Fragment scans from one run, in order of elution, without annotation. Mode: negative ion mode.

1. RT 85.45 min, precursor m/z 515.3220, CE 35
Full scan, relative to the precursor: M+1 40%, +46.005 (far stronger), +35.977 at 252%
187.050, int 4
235.141, int 7
253.143, int 11
279.351, int 100
290.984, int 4
327.329, int 3
334.381, int 4
373.385, int 3
383.695, int 4
407.414, int 7
435.317, int 16
456.221, int 3
471.428, int 7
479.093, int 18
480.074, int 9
496.300, int 4
497.354, int 27

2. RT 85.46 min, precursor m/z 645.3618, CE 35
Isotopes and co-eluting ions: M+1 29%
293.264, int 3
333.240, int 2
387.348, int 5
388.329, int 2
433.186, int 3
445.382, int 3
494.233, int 3
557.638, int 2
565.391, int 3
579.194, int 2
581.212, int 100
598.975, int 7
599.692, int 3
601.192, int 2
609.402, int 20
617.374, int 2
627.044, int 7
627.788, int 9
630.345, int 9

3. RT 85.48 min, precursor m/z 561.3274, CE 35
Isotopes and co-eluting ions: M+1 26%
253.228, int 3
253.965, int 3
255.107, int 9
269.144, int 100
270.071, int 6
279.323, int 37
280.338, int 45
293.233, int 3
311.201, int 8
423.740, int 3
431.343, int 18
432.513, int 3
443.299, int 5
502.372, int 3
515.350, int 15
516.716, int 69
517.337, int 86
519.621, int 2
527.276, int 4
544.747, int 2
545.425, int 4

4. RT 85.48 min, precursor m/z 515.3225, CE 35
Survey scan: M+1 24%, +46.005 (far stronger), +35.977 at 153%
247.263, int 5
279.279, int 100
389.285, int 4
419.010, int 5
422.191, int 4
428.326, int 8
435.274, int 28
442.788, int 6
469.700, int 9
470.847, int 8
479.200, int 4
486.059, int 3
497.668, int 6
498.484, int 3
500.168, int 7

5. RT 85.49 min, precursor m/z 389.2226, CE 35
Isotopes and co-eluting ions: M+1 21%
163.991, int 2
173.172, int 2
176.993, int 2
202.109, int 7
224.209, int 3
264.029, int 4
279.091, int 3
289.295, int 3
301.179, int 2
326.279, int 3
342.050, int 2
343.284, int 3
346.325, int 7
371.334, int 92
372.343, int 100
373.394, int 31
374.390, int 14

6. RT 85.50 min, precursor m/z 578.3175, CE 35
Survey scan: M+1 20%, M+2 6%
219.855, int 14
350.904, int 25
354.196, int 27
401.714, int 21
447.909, int 17
479.324, int 17
482.576, int 14
493.266, int 12
506.254, int 9
513.921, int 64
515.801, int 31
517.574, int 13
519.144, int 18
519.947, int 9
534.448, int 15
542.008, int 18
546.436, int 37
550.141, int 19
550.764, int 10
560.500, int 73
561.538, int 61
563.271, int 100

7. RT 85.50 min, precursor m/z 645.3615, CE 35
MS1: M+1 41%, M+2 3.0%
291.350, int 4
299.365, int 3
391.285, int 2
407.313, int 4
449.249, int 3
481.347, int 10
487.155, int 10
516.050, int 5
547.546, int 5
581.055, int 100
599.259, int 7
601.174, int 6
613.884, int 5
627.651, int 8
631.130, int 2

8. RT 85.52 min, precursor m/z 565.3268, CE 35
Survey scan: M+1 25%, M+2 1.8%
469.284, int 2
505.355, int 100
547.315, int 3

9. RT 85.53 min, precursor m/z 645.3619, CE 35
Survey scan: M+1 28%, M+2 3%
218.943, int 3
307.330, int 3
411.263, int 2
470.133, int 7
505.245, int 5
548.330, int 3
557.232, int 6
565.329, int 5
569.198, int 4
581.219, int 100
599.244, int 6
607.279, int 8
609.170, int 12
615.578, int 6
617.195, int 3
626.789, int 4

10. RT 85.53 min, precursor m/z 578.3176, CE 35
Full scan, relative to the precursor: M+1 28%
246.007, int 16
285.246, int 54
358.302, int 34
359.248, int 14
370.047, int 12
394.024, int 10
414.463, int 37
418.048, int 8
471.654, int 13
478.094, int 14
481.463, int 19
505.159, int 38
516.559, int 38
522.587, int 33
532.159, int 95
534.081, int 27
535.251, int 13
542.456, int 60
560.429, int 100
561.108, int 39
563.089, int 41

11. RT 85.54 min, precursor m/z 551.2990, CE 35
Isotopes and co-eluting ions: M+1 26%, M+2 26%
220.201, int 11
221.801, int 100
280.146, int 10
295.022, int 10
382.089, int 13
383.930, int 7
388.023, int 10
394.979, int 10
434.020, int 6
454.457, int 10
456.169, int 96
462.364, int 26
480.295, int 19
486.433, int 7
493.403, int 9
507.244, int 52
508.413, int 22
524.345, int 44
534.384, int 33
535.351, int 12

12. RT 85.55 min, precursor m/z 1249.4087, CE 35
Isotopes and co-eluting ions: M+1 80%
475.323, int 22
625.260, int 10
762.964, int 11
787.211, int 14
815.122, int 16
817.271, int 13
935.208, int 29
936.224, int 49
937.303, int 29
963.451, int 12
968.224, int 12
972.668, int 20
990.848, int 15
1084.246, int 29
1084.848, int 17
1110.393, int 27
1111.359, int 70
1126.984, int 14
1128.357, int 20
1129.197, int 100
1219.009, int 13
1230.389, int 13

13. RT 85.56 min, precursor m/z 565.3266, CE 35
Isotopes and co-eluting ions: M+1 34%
505.408, int 100

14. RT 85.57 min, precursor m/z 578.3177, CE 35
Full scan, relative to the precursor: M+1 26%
219.916, int 30
325.188, int 31
423.383, int 36
469.331, int 44
482.200, int 52
483.144, int 63
498.233, int 59
504.439, int 20
517.356, int 9
532.436, int 30
533.225, int 100
533.966, int 90
534.642, int 66
537.638, int 65
542.625, int 99
555.809, int 22
558.246, int 85
559.157, int 51
560.258, int 84
561.558, int 11
563.465, int 18
573.217, int 19

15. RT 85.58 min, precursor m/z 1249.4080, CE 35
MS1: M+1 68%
503.354, int 11
595.106, int 33
623.405, int 8
625.193, int 16
638.922, int 11
729.247, int 13
745.139, int 12
787.470, int 25
815.297, int 19
817.330, int 65
935.155, int 9
937.169, int 77
1037.552, int 9
1085.422, int 15
1100.169, int 12
1109.389, int 19
1110.755, int 28
1111.412, int 64
1128.672, int 77
1129.302, int 100
1155.490, int 15
1227.490, int 10

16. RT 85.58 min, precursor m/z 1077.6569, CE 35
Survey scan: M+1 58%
732.896, int 43
746.699, int 100
751.820, int 12
819.479, int 18
867.828, int 25
875.721, int 7
907.292, int 18
912.442, int 9
1013.198, int 28
1022.148, int 11
1030.478, int 18
1034.689, int 34
1059.597, int 59

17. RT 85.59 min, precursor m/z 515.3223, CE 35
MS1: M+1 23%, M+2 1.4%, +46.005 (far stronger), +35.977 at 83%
253.092, int 6
280.306, int 100
309.800, int 5
329.129, int 2
392.099, int 3
397.150, int 10
436.210, int 25
456.288, int 6
456.939, int 8
470.551, int 15
471.274, int 5
475.212, int 3
478.285, int 5
480.348, int 5
498.368, int 23

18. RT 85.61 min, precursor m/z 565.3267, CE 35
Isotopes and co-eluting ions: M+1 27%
268.957, int 4
270.260, int 2
469.175, int 2
505.456, int 100

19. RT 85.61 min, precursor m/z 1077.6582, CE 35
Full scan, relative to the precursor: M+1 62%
746.675, int 100
767.519, int 9
797.105, int 5
815.296, int 22
885.708, int 5
915.107, int 10
923.223, int 14
937.823, int 12
981.901, int 5
1008.257, int 36
1015.659, int 10
1033.838, int 22
1059.453, int 10

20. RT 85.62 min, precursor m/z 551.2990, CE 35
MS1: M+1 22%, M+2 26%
189.004, int 11
201.195, int 31
253.211, int 21
287.066, int 20
301.217, int 18
406.496, int 8
451.760, int 29
457.260, int 76
477.374, int 12
493.455, int 28
505.736, int 18
508.294, int 43
535.364, int 100
537.173, int 41
538.451, int 9

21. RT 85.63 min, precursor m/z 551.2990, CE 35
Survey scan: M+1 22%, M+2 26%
221.948, int 39
224.928, int 10
310.100, int 18
455.151, int 15
456.524, int 7
467.327, int 17
492.405, int 13
506.569, int 16
507.280, int 18
508.281, int 15
516.331, int 100
525.139, int 8
533.982, int 21
534.764, int 5
537.239, int 20

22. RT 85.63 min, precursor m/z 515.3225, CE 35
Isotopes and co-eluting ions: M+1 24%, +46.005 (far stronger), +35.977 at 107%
216.961, int 11
250.889, int 13
253.221, int 22
279.322, int 100
349.224, int 24
376.388, int 15
417.425, int 13
436.136, int 8
442.169, int 16
443.461, int 26
455.107, int 8
459.132, int 16
467.164, int 26
471.233, int 6
473.362, int 14
480.020, int 7
483.161, int 16
488.552, int 8
498.256, int 19
509.726, int 22
510.452, int 13

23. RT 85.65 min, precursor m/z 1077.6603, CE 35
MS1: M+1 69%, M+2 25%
623.208, int 56
746.529, int 100
747.740, int 23
767.161, int 12
785.227, int 28
869.396, int 8
893.188, int 42
911.529, int 45
923.771, int 41
934.370, int 19
1030.882, int 19
1033.702, int 30
1047.939, int 42
1057.895, int 17
1058.994, int 75
1059.695, int 26
1062.834, int 6

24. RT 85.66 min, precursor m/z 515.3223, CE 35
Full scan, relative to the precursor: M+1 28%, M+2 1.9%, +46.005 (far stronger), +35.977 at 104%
227.147, int 15
253.253, int 12
254.293, int 41
279.345, int 100
283.065, int 10
434.407, int 15
436.350, int 34
460.727, int 6
472.571, int 3
477.972, int 6
480.245, int 30
488.471, int 10
498.727, int 22
499.604, int 4
501.461, int 11
502.495, int 7

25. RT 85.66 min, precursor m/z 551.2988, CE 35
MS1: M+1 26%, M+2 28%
355.062, int 48
359.293, int 12
363.279, int 27
379.016, int 4
383.066, int 13
415.363, int 19
448.397, int 12
457.199, int 8
482.396, int 4
484.992, int 21
507.311, int 13
508.144, int 39
509.469, int 78
515.485, int 8
535.547, int 100
538.600, int 40

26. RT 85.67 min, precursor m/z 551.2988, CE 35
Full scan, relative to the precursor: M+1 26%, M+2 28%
204.015, int 50
221.806, int 47
309.004, int 24
402.275, int 21
405.002, int 49
411.328, int 36
452.370, int 21
454.442, int 23
456.149, int 94
478.401, int 45
479.014, int 20
490.506, int 33
506.075, int 50
508.211, int 24
514.209, int 20
516.234, int 19
533.727, int 20
535.437, int 100
537.181, int 44

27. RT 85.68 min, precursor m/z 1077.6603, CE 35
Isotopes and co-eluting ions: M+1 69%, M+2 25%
712.581, int 4
733.063, int 3
747.784, int 47
748.648, int 100
1009.320, int 4
1060.595, int 16
1061.722, int 3

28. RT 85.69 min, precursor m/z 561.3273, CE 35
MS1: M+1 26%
253.108, int 8
279.279, int 79
515.149, int 100

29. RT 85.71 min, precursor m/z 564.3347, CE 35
198.963, int 5
226.889, int 5
253.971, int 7
269.121, int 100
270.184, int 73
279.281, int 21
282.154, int 4
294.080, int 11
402.252, int 8
414.366, int 6
420.087, int 4
432.084, int 14
444.308, int 8
461.067, int 4
469.430, int 10
504.397, int 45
506.230, int 5
516.664, int 21
518.201, int 80
520.455, int 4
528.177, int 20
546.197, int 12

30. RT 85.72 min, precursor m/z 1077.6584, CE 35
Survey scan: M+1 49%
707.531, int 6
747.239, int 10
748.503, int 100
779.215, int 5
924.130, int 3
987.100, int 6
989.889, int 3
1032.381, int 8
1034.710, int 3
1036.610, int 2
1056.576, int 3
1057.952, int 3

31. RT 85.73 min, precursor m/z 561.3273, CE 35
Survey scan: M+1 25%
253.188, int 9
279.273, int 81
515.197, int 100

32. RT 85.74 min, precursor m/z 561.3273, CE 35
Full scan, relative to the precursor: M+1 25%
253.190, int 11
254.181, int 3
279.335, int 78
280.305, int 58
515.159, int 78
516.158, int 100

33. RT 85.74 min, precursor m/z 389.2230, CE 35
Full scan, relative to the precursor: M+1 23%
177.079, int 4
343.136, int 7
343.816, int 3
345.123, int 4
353.242, int 2
357.434, int 2
371.314, int 100
372.282, int 14

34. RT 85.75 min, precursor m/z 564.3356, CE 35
234.889, int 7
269.090, int 48
270.096, int 75
281.220, int 42
414.345, int 6
416.454, int 5
420.286, int 12
424.472, int 10
431.784, int 16
432.510, int 9
463.050, int 9
490.113, int 4
502.097, int 7
504.540, int 32
516.203, int 33
517.408, int 28
518.229, int 100
520.382, int 10
528.371, int 15
534.557, int 11
536.036, int 6
545.315, int 7

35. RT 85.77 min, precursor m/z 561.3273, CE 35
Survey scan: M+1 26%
253.185, int 8
279.271, int 82
515.149, int 100

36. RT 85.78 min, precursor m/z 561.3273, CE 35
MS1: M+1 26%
253.087, int 9
254.140, int 2
269.174, int 3
279.281, int 67
515.204, int 100
516.258, int 78

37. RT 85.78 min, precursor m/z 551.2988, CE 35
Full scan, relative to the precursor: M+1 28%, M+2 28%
170.013, int 8
187.074, int 37
201.802, int 17
220.838, int 33
224.848, int 11
252.982, int 8
297.206, int 14
365.161, int 7
373.355, int 8
455.479, int 51
501.425, int 21
507.348, int 100
508.297, int 43
513.307, int 35
516.071, int 64
519.408, int 14
523.475, int 17
533.157, int 96
536.346, int 13
537.409, int 51

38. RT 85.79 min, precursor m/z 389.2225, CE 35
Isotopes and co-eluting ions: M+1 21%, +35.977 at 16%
159.122, int 3
343.230, int 5
371.296, int 100
372.426, int 9
373.438, int 9

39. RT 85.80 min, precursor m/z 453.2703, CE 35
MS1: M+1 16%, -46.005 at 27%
174.978, int 4
255.279, int 8
407.342, int 100
435.181, int 5

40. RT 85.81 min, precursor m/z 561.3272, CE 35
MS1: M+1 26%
253.221, int 10
254.121, int 3
269.150, int 5
279.339, int 58
515.154, int 58
516.135, int 100

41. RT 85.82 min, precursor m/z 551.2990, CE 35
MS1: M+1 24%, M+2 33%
202.818, int 7
220.051, int 5
220.746, int 34
272.866, int 4
290.839, int 11
295.042, int 23
309.017, int 30
329.031, int 17
359.709, int 5
367.358, int 8
421.935, int 7
455.030, int 100
488.865, int 7
506.105, int 9
507.235, int 9
515.232, int 46
517.532, int 6
524.692, int 12
527.961, int 12
532.512, int 6
533.308, int 15
536.369, int 4

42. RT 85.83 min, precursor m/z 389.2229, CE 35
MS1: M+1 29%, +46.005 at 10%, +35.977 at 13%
159.080, int 5
343.114, int 5
345.413, int 5
371.308, int 100
372.328, int 17
373.325, int 19

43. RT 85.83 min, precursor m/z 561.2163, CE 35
253.106, int 9
279.351, int 76
515.185, int 100

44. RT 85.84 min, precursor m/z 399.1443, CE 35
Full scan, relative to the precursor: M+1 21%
293.259, int 2
325.275, int 11
337.169, int 8
340.266, int 16
352.173, int 2
353.144, int 2
355.179, int 54
367.206, int 100
369.255, int 43
382.030, int 3
384.173, int 87

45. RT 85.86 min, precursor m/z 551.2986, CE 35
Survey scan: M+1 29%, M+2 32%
164.979, int 10
201.932, int 10
202.929, int 36
219.890, int 36
229.001, int 12
345.362, int 13
355.864, int 9
379.185, int 22
407.234, int 8
454.302, int 21
455.299, int 90
467.512, int 22
477.161, int 11
479.470, int 15
495.289, int 36
504.368, int 7
506.537, int 24
507.588, int 15
515.182, int 30
519.843, int 8
523.416, int 11
533.404, int 100

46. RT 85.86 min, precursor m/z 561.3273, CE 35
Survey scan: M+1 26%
253.260, int 5
254.252, int 7
255.095, int 3
269.013, int 100
269.820, int 4
279.350, int 22
280.299, int 29
281.255, int 27
311.204, int 2
345.303, int 2
412.987, int 3
431.131, int 17
515.309, int 4
516.433, int 18
517.163, int 62
519.217, int 7
535.349, int 2
545.333, int 3
555.271, int 3

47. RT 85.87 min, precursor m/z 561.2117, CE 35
253.134, int 5
515.223, int 100

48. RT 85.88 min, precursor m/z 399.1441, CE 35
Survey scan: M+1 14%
325.148, int 13
337.297, int 6
340.230, int 14
352.306, int 3
353.312, int 2
355.303, int 56
367.224, int 100
369.281, int 38
380.961, int 3
381.764, int 4
384.194, int 82

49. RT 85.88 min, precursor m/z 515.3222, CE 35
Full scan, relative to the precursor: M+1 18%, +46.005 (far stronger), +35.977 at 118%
251.175, int 29
253.047, int 4
279.334, int 100
341.186, int 3
353.165, int 8
373.408, int 3
379.106, int 3
383.184, int 3
385.178, int 2
430.392, int 2
435.119, int 27
440.308, int 3
443.057, int 3
445.202, int 4
449.949, int 2
452.332, int 3
461.513, int 4
469.336, int 8
470.112, int 3
471.327, int 8
473.326, int 2
497.384, int 26

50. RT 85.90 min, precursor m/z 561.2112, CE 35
253.138, int 9
279.322, int 73
515.236, int 100

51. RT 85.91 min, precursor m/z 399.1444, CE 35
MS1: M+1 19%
325.189, int 10
337.190, int 4
340.246, int 15
353.278, int 4
355.267, int 50
367.211, int 100
369.166, int 38
381.323, int 3
382.024, int 2
384.116, int 85

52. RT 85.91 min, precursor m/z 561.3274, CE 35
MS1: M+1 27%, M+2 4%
253.109, int 4
269.098, int 100
270.090, int 7
279.250, int 10
280.247, int 5
310.995, int 3
431.261, int 24
434.364, int 2
443.249, int 6
473.341, int 4
475.544, int 2
501.122, int 5
514.975, int 3
515.895, int 3
517.191, int 47
519.388, int 3
531.459, int 3
533.361, int 2
535.271, int 2
544.944, int 6

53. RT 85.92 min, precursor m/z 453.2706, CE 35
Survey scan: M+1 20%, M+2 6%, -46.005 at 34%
175.003, int 9
407.347, int 100
435.102, int 8

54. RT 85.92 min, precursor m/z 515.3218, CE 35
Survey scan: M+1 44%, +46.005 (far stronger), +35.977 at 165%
233.104, int 6
251.191, int 100
263.164, int 6
303.093, int 4
353.319, int 7
391.291, int 4
393.211, int 8
419.400, int 4
435.271, int 11
453.846, int 7
456.952, int 7
461.801, int 5
469.336, int 19
471.255, int 22
479.523, int 3
487.757, int 5
488.868, int 10
495.165, int 7
497.039, int 44
497.764, int 12
499.460, int 5
510.129, int 4

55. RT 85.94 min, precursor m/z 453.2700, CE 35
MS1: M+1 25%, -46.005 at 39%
174.966, int 9
255.306, int 10
355.388, int 3
407.333, int 100
435.101, int 5

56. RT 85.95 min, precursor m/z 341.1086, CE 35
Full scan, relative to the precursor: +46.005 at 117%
100.870, int 4
112.963, int 5
118.944, int 9
142.948, int 6
148.965, int 2
160.991, int 6
178.964, int 54
184.111, int 3
184.929, int 3
207.153, int 3
208.018, int 3
272.931, int 3
279.146, int 3
295.129, int 6
296.807, int 14
313.250, int 17
322.271, int 31
323.251, int 100
324.103, int 7
325.273, int 20

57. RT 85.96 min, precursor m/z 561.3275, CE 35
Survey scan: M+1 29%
269.080, int 100
270.177, int 8
279.336, int 5
280.299, int 5
281.326, int 3
371.235, int 3
413.037, int 4
431.224, int 21
443.384, int 6
501.533, int 2
516.115, int 3
517.161, int 18
546.462, int 2

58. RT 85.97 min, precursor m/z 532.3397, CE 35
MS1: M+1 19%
279.284, int 100
496.260, int 18
497.419, int 6
514.228, int 6
515.350, int 4

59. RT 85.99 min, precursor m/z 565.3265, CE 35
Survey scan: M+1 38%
269.070, int 5
505.350, int 100
519.019, int 5
547.320, int 4

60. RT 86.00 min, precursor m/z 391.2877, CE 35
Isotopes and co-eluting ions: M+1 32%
288.879, int 2
299.189, int 5
303.287, int 2
307.303, int 3
323.187, int 2
327.316, int 22
337.374, int 7
345.200, int 100
346.773, int 4
348.266, int 3
348.969, int 2
359.376, int 3
373.329, int 47
374.335, int 5
375.325, int 7
376.351, int 3

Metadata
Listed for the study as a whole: Petroselinum crispum, blank sample
Instrument: LTQ-FT (Thermo Fisher Scientific)
Sample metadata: cultivar: Paramount; organism: Petroselinum crispum; treatment: cultivation shelf grown, 15N labeled; tissue: root
Title: LC-MS analysis of parsley
